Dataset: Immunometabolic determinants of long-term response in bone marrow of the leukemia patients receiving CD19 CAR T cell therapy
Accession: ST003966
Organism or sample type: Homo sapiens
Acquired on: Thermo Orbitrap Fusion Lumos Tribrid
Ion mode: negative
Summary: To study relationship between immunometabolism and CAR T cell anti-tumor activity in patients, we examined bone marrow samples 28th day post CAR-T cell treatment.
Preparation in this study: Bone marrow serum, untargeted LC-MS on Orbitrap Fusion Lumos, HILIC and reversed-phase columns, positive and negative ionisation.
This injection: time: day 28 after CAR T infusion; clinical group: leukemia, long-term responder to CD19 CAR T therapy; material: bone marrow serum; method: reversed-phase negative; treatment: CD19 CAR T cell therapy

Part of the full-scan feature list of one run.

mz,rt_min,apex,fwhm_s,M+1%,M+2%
557.006,10.48,2.5e5,8,-,-
571.041,10.48,2.4e5,6,-,-
407.033,10.48,2.2e5,7,-,-
771.572,10.48,1.9e5,5,-,-
369.301,10.49,5.4e5,5,-,-
343.853,10.49,3.8e5,59,-,-
231.006,10.49,2.6e5,7,-,-
1091.726,10.49,2.3e5,4,-,-
388.986,10.49,2.1e5,5,-,-
473.043,10.49,2.0e5,6,-,-
527.396,10.50,7.0e5,2,-,-
422.990,10.50,2.4e5,15,-,-
609.039,10.50,2.3e5,10,-,-
193.927,10.51,1.3e6,74,-,-
464.347,10.51,5.5e5,9,-,-
739.274,10.51,2.4e5,7,-,-
353.270,10.51,4.5e5,6,-,-
839.600,10.51,3.3e5,58,-,-
186.999,10.51,2.8e5,4,-,-
495.046,10.51,2.2e5,8,-,-
306.982,10.52,2.5e5,9,-,-
607.022,10.52,2.3e5,8,-,-
377.270,10.54,5.5e5,2,-,-
507.224,10.54,4.9e5,8,-,-
521.044,10.54,2.5e5,15,-,-
609.018,10.54,2.3e5,8,-,-
825.549,10.55,3.0e5,16,-,-
515.034,10.55,2.1e5,4,-,-
489.359,10.56,8.9e5,3,-,-
470.989,10.56,2.4e5,3,-,-
253.010,10.56,2.3e5,8,-,-
597.056,10.58,3.5e5,43,-,-
525.056,10.58,2.8e5,5,-,-
330.983,10.58,2.5e5,7,-,-
531.047,10.58,2.3e5,4,-,-
462.299,10.59,3.7e5,3,-,-
449.328,10.59,3.4e5,7,-,-
514.996,10.59,2.2e5,5,-,-
409.296,10.60,5.1e5,2,-,-
487.342,10.60,3.7e5,12,-,-
575.054,10.60,2.2e5,4,-,-
392.289,10.61,4.1e5,6,-,-
417.302,10.64,1.3e6,3,-,-
383.317,10.65,3.6e5,2,-,-
573.019,10.65,2.9e5,4,-,-
261.914,10.66,5.0e5,81,-,-
614.347,10.66,2.9e5,5,-,-
553.031,10.66,2.6e5,5,-,-
548.999,10.66,2.4e5,9,-,-
465.055,10.67,2.6e5,16,-,-
355.285,10.68,5.7e5,3,-,-
792.532,10.68,4.5e5,95,-,-
345.280,10.68,4.4e5,3,-,-
255.026,10.68,3.1e5,9,-,-
421.030,10.68,3.1e5,16,-,-
468.378,10.68,3.0e5,5,-,-
507.321,10.68,2.7e5,11,-,-
437.328,10.70,1.3e6,3,-,-
469.354,10.70,9.5e5,4,-,-
331.020,10.70,3.2e5,35,-,-
625.050,10.70,2.9e5,20,-,-
273.134,10.70,2.8e5,20,-,-
448.987,10.70,2.8e5,10,-,-
147.921,10.73,1.3e6,85,-,-
451.343,10.73,9.2e5,9,-,-
526.996,10.73,2.6e5,6,-,-
371.190,10.74,3.6e5,15,-,-
503.034,10.74,3.1e5,8,-,-
492.993,10.74,2.6e5,8,-,-
509.385,10.75,1.4e6,6,35,-
530.325,10.75,3.3e5,7,-,-
511.400,10.75,2.8e5,2,-,-
639.029,10.77,2.7e5,4,-,-
537.038,10.77,2.6e5,7,-,-
200.998,10.77,2.3e5,6,-,-
393.301,10.78,1.2e6,3,-,-
571.022,10.78,3.3e5,7,-,-
590.347,10.79,1.2e6,11,37,-
515.374,10.80,1.1e6,2,-,-
231.087,10.80,3.0e5,9,-,-
627.030,10.81,3.7e5,5,-,-
583.002,10.81,3.0e5,4,-,-
395.033,10.81,3.0e5,11,-,-
470.989,10.81,2.6e5,4,-,-
514.996,10.82,2.6e5,6,-,-
297.017,10.82,2.4e5,7,-,-
675.046,10.83,2.9e5,13,-,-
599.035,10.84,4.1e5,24,-,-
375.026,10.84,3.0e5,12,-,-
221.004,10.84,2.6e5,10,-,-
469.390,10.85,3.5e5,2,-,-
294.982,10.86,2.9e5,12,-,-
550.996,10.86,2.8e5,13,-,-
128.997,10.87,3.7e5,42,-,-
485.385,10.88,8.4e5,2,-,-
464.347,10.89,2.9e5,4,-,-
510.253,10.90,4.3e5,25,-,-
423.027,10.90,3.4e5,15,-,-
164.997,10.90,3.2e5,29,-,-
206.988,10.91,4.5e5,31,-,-
369.301,10.91,4.1e5,3,-,-
651.028,10.91,3.6e5,19,-,-
191.014,10.91,3.3e5,18,-,-
482.990,10.91,3.0e5,6,-,-
507.369,10.94,5.4e5,5,-,-
515.034,10.94,3.6e5,10,-,-
824.545,10.95,8.0e5,39,-,-
433.333,10.95,7.3e5,3,-,-
591.464,10.95,5.4e5,4,-,-
173.003,10.95,4.1e5,32,-,-
369.193,10.95,3.4e5,24,-,-
224.998,10.95,3.3e5,9,-,-
200.998,10.95,2.9e5,6,-,-
188.998,10.96,4.8e5,25,-,-
366.983,10.96,4.5e5,5,-,-
533.025,10.96,4.4e5,19,-,-
330.982,10.96,3.3e5,6,-,-
231.006,10.97,3.6e5,27,-,-
480.310,10.99,7.0e5,15,-,-
537.038,10.99,3.9e5,6,-,-
412.987,10.99,3.8e5,17,-,-
591.049,10.99,3.6e5,4,-,-
277.010,10.99,3.5e5,17,-,-
254.987,11.00,7.0e5,134,-,-
118.927,11.00,5.3e5,43,-,-
617.026,11.00,4.9e5,24,-,-
559.003,11.00,4.4e5,7,-,-
615.009,11.00,4.0e5,21,-,-
538.996,11.00,3.3e5,8,-,-
285.016,11.00,3.2e5,21,-,-
536.404,11.01,4.1e5,15,-,-
190.994,11.01,4.0e5,56,-,-
399.327,11.02,1.2e6,4,-,-
565.049,11.02,7.5e5,61,-,-
639.029,11.02,4.7e5,12,-,-
647.016,11.02,4.2e5,7,-,-
307.019,11.02,4.0e5,24,-,-
547.002,11.02,3.9e5,16,-,-
627.029,11.02,3.8e5,11,-,-
495.046,11.02,3.8e5,9,-,-
603.009,11.02,3.7e5,5,-,-
258.981,11.02,3.6e5,22,-,-
475.041,11.02,3.6e5,6,-,-
581.006,11.02,3.4e5,9,-,-
344.979,11.02,3.2e5,5,-,-
417.302,11.03,8.6e5,2,-,-
279.233,11.03,8.2e5,5,-,-
395.317,11.03,7.2e5,4,-,-
273.098,11.03,5.8e5,8,-,-
571.022,11.03,5.3e5,19,-,-
605.027,11.03,4.5e5,4,-,-
521.044,11.03,4.5e5,9,-,-
597.056,11.03,4.3e5,19,-,-
271.119,11.03,4.2e5,6,-,-
449.043,11.03,4.2e5,30,-,-
551.016,11.03,3.8e5,4,-,-
550.996,11.03,3.7e5,6,-,-
621.038,11.04,4.9e5,11,-,-
541.051,11.04,4.2e5,18,-,-
589.013,11.04,3.6e5,5,-,-
470.990,11.04,3.5e5,11,-,-
453.359,11.05,1.2e6,6,-,-
136.892,11.05,4.7e5,8,-,-
560.999,11.05,4.0e5,7,-,-
583.002,11.06,4.6e5,11,-,-
826.559,11.06,4.5e5,104,-,-
525.037,11.06,4.2e5,37,-,-
825.549,11.06,4.2e5,27,-,-
342.983,11.06,4.2e5,78,-,-
591.010,11.06,4.0e5,9,-,-
557.006,11.06,3.9e5,14,-,-
253.010,11.06,3.8e5,15,-,-
132.868,11.07,8.2e5,31,-,-
134.865,11.07,5.6e5,27,-,-
591.028,11.07,4.1e5,8,-,-
599.015,11.07,4.0e5,11,-,-
528.993,11.07,3.7e5,4,-,-
287.114,11.08,5.7e5,17,-,-
259.082,11.08,5.3e5,14,-,-
229.108,11.08,5.3e5,6,-,-
473.282,11.08,5.2e5,6,-,-
213.077,11.08,5.2e5,2,-,-
259.119,11.08,5.1e5,5,-,-
468.378,11.08,4.5e5,3,-,-
591.463,11.08,4.2e5,5,-,-
520.409,11.08,4.2e5,12,-,-
503.034,11.08,4.1e5,12,-,-
743.544,11.08,3.5e5,2,-,-
459.349,11.09,1.3e6,3,-,-
491.374,11.09,1.2e6,13,34,-
419.317,11.09,1.1e6,15,-,-
339.200,11.09,6.9e5,31,-,-
273.134,11.09,6.2e5,9,-,-
231.087,11.09,6.0e5,13,-,-
257.103,11.09,5.8e5,8,-,-
243.087,11.09,5.2e5,7,-,-
409.333,11.09,5.1e5,3,-,-
301.130,11.09,3.8e5,5,-,-
215.092,11.10,1.0e6,9,-,-
157.051,11.10,8.4e5,5,-,-
510.388,11.10,3.9e5,6,-,-
533.385,11.12,5.7e5,35,-,-
471.348,11.12,5.3e5,11,-,-
538.996,11.12,3.7e5,6,-,-
625.050,11.13,4.3e5,24,-,-
369.193,11.13,3.3e5,2,-,-
509.385,11.14,1.2e6,9,-,-
292.985,11.14,5.8e5,122,-,-
548.257,11.14,4.2e5,2,-,-
497.061,11.14,3.6e5,3,-,-
548.999,11.14,3.6e5,5,-,-
605.027,11.15,4.7e5,7,-,-
359.013,11.16,7.1e5,58,-,-
589.448,11.16,5.9e5,19,-,-
516.993,11.16,3.9e5,8,-,-
545.044,11.16,3.8e5,20,-,-
641.046,11.16,3.7e5,5,-,-
503.034,11.16,3.3e5,7,-,-
397.332,11.17,4.8e5,5,-,-
266.987,11.18,6.6e5,90,-,-
319.019,11.18,5.0e5,85,-,-
273.098,11.18,4.1e5,6,-,-
537.038,11.18,3.8e5,9,-,-
651.028,11.18,3.7e5,7,-,-
679.021,11.18,3.6e5,7,-,-
319.039,11.18,3.6e5,12,-,-
287.032,11.18,3.6e5,11,-,-
277.010,11.19,3.8e5,10,-,-
473.043,11.19,3.8e5,5,-,-
572.999,11.19,3.6e5,3,-,-
185.003,11.19,3.3e5,9,-,-
347.033,11.19,3.3e5,7,-,-
493.050,11.20,5.5e5,50,-,-
282.981,11.20,5.0e5,45,-,-
533.025,11.20,4.7e5,14,-,-
439.040,11.20,3.8e5,5,-,-
633.037,11.21,5.5e5,73,-,-
531.047,11.21,3.8e5,11,-,-
354.983,11.22,7.9e5,87,-,-
188.998,11.22,5.5e5,110,-,-
550.996,11.22,4.0e5,14,-,-
475.040,11.22,3.4e5,9,-,-
565.448,11.25,9.4e5,4,-,-
397.206,11.26,1.1e6,19,-,-
561.414,11.26,1.0e6,2,-,-
515.374,11.26,5.9e5,3,-,-
256.985,11.26,5.1e5,140,-,-
211.000,11.26,4.5e5,111,-,-
742.540,11.26,4.4e5,5,-,-
243.006,11.26,2.8e5,4,-,-
615.009,11.28,4.3e5,11,-,-
375.007,11.29,8.1e5,130,-,-
435.348,11.29,7.0e5,4,-,-
409.030,11.29,5.3e5,68,-,-
245.003,11.29,5.1e5,131,-,-
258.981,11.29,4.5e5,55,-,-
173.003,11.29,4.5e5,14,-,-
285.016,11.29,4.3e5,19,-,-
236.996,11.29,4.3e5,18,-,-
470.990,11.29,4.0e5,5,-,-
453.037,11.29,3.2e5,5,-,-
353.004,11.30,1.1e6,72,-,-
284.997,11.30,1.0e6,90,-,-
214.994,11.30,8.0e5,137,-,-
281.003,11.30,7.8e5,101,-,-
303.007,11.30,7.6e5,81,-,-
314.988,11.30,7.6e5,134,-,-
357.016,11.30,6.8e5,67,-,-
304.985,11.30,5.3e5,126,-,-
573.038,11.30,4.5e5,37,-,-
128.997,11.30,4.2e5,18,-,-
572.999,11.30,3.9e5,4,-,-
306.982,11.30,3.3e5,5,-,-
205.009,11.31,5.4e5,132,-,-
246.982,11.31,5.2e5,137,-,-
212.998,11.31,4.6e5,19,-,-
270.981,11.31,4.2e5,22,-,-
330.982,11.31,3.8e5,14,-,-
142.993,11.31,3.7e5,8,-,-
537.000,11.31,3.3e5,5,-,-
135.006,11.31,3.2e5,4,-,-
186.999,11.32,5.6e5,92,-,-
328.986,11.32,4.4e5,43,-,-
295.019,11.32,3.6e5,4,-,-
192.989,11.33,4.3e5,19,-,-
571.003,11.34,4.8e5,6,-,-
421.030,11.34,4.5e5,23,-,-
344.979,11.34,3.4e5,16,-,-
419.033,11.35,1.2e6,64,-,-
118.927,11.35,9.7e5,21,-,-
337.029,11.35,7.8e5,47,-,-
439.343,11.35,7.4e5,4,-,-
313.010,11.35,7.1e5,74,-,-
206.988,11.35,4.8e5,114,-,-
489.358,11.36,1.4e6,4,-,-
417.017,11.36,1.4e6,65,-,-
449.024,11.36,1.3e6,45,-,-
495.028,11.36,1.2e6,35,-,-
307.000,11.36,1.1e6,113,-,-
443.015,11.36,1.1e6,73,-,-
411.008,11.36,1.1e6,130,-,-
413.025,11.36,1.0e6,48,-,-
561.414,11.36,9.6e5,3,-,-
248.902,11.36,9.3e5,15,-,-
559.041,11.36,8.4e5,36,-,-
429.037,11.36,7.1e5,67,-,-
433.048,11.36,6.4e5,53,-,-
491.034,11.36,6.4e5,52,-,-
289.010,11.36,6.3e5,61,-,-
525.056,11.36,5.6e5,37,-,-
414.984,11.36,4.9e5,8,-,-
547.059,11.36,4.9e5,46,-,-
617.026,11.36,4.7e5,9,-,-
528.993,11.36,4.6e5,7,-,-
220.941,11.36,4.3e5,13,-,-
591.049,11.36,4.3e5,14,-,-
515.034,11.36,4.2e5,7,-,-
609.018,11.36,4.2e5,5,-,-
531.047,11.36,3.7e5,7,-,-
577.032,11.37,9.9e5,29,-,-
445.031,11.37,9.6e5,39,-,-
273.098,11.37,5.8e5,7,-,-
231.087,11.37,5.3e5,3,-,-
255.026,11.37,5.3e5,55,-,-
159.066,11.37,4.7e5,50,-,-
501.036,11.38,1.2e6,125,-,-
336.992,11.38,1.1e6,132,-,-
113.926,11.38,8.0e5,16,-,-
397.030,11.38,7.5e5,57,-,-
543.047,11.38,7.0e5,65,-,-
363.027,11.38,6.7e5,37,-,-
461.043,11.38,6.0e5,59,-,-
509.044,11.38,5.8e5,44,-,-
465.055,11.38,5.0e5,53,-,-
164.997,11.38,4.6e5,22,-,-
469.330,11.38,4.3e5,6,-,-
185.003,11.38,3.3e5,6,-,-
223.020,11.39,7.6e5,43,-,-
131.035,11.39,5.8e5,39,-,-
191.014,11.39,5.5e5,23,-,-
233.004,11.39,4.7e5,102,-,-
117.019,11.39,4.1e5,5,-,-
651.027,11.39,3.9e5,8,-,-
411.348,11.40,1.3e6,5,-,-
391.020,11.40,5.4e5,68,-,-
521.044,11.40,4.3e5,24,-,-
479.034,11.41,1.2e6,66,-,-
317.023,11.41,4.1e5,20,-,-
483.045,11.42,9.9e5,52,-,-
302.988,11.42,8.9e5,139,-,-
128.929,11.42,6.5e5,19,-,-
515.052,11.42,6.4e5,39,-,-
499.041,11.42,6.2e5,53,-,-
605.027,11.42,5.4e5,14,-,-
441.037,11.42,4.8e5,38,-,-
381.017,11.42,1.3e6,39,-,-
259.001,11.42,1.3e6,132,-,-
133.924,11.42,1.2e6,14,-,-
334.995,11.42,1.2e6,132,-,-
467.015,11.42,1.2e6,129,-,-
435.008,11.42,1.2e6,130,-,-
413.005,11.42,1.2e6,132,-,-
363.007,11.42,1.1e6,134,-,-
385.010,11.42,1.1e6,91,-,-
475.022,11.42,1.0e6,59,-,-
459.009,11.42,1.0e6,45,-,-
365.004,11.42,9.8e5,149,-,-
533.043,11.42,9.6e5,55,-,-
439.380,11.42,9.5e5,3,-,-
333.017,11.42,9.2e5,53,-,-
427.021,11.42,9.2e5,62,-,-
427.003,11.42,9.0e5,129,-,-
305.023,11.42,8.9e5,52,-,-
387.007,11.42,8.8e5,124,-,-
326.989,11.42,8.3e5,237,-,-
481.030,11.42,7.9e5,59,-,-
461.025,11.42,7.7e5,59,-,-
409.012,11.42,7.6e5,55,-,-
467.034,11.42,7.3e5,144,-,-
539.035,11.42,7.2e5,35,-,-
505.032,11.42,7.2e5,27,-,-
661.031,11.42,7.0e5,20,-,-
459.028,11.42,7.0e5,48,-,-
477.037,11.42,6.7e5,44,-,-
299.014,11.42,6.2e5,52,-,-
563.034,11.42,6.1e5,46,-,-
587.036,11.42,6.0e5,12,-,-
537.038,11.42,5.9e5,12,-,-
525.037,11.42,5.8e5,15,-,-
571.041,11.42,5.6e5,45,-,-
449.043,11.42,5.2e5,14,-,-
455.034,11.42,5.2e5,11,-,-
621.038,11.42,5.1e5,22,-,-
389.023,11.42,5.0e5,62,-,-
187.061,11.42,4.9e5,7,-,-
160.936,11.42,4.9e5,6,-,-
615.009,11.42,4.9e5,11,-,-
503.034,11.42,4.8e5,18,-,-
443.034,11.42,4.7e5,54,-,-
307.019,11.42,4.7e5,32,-,-
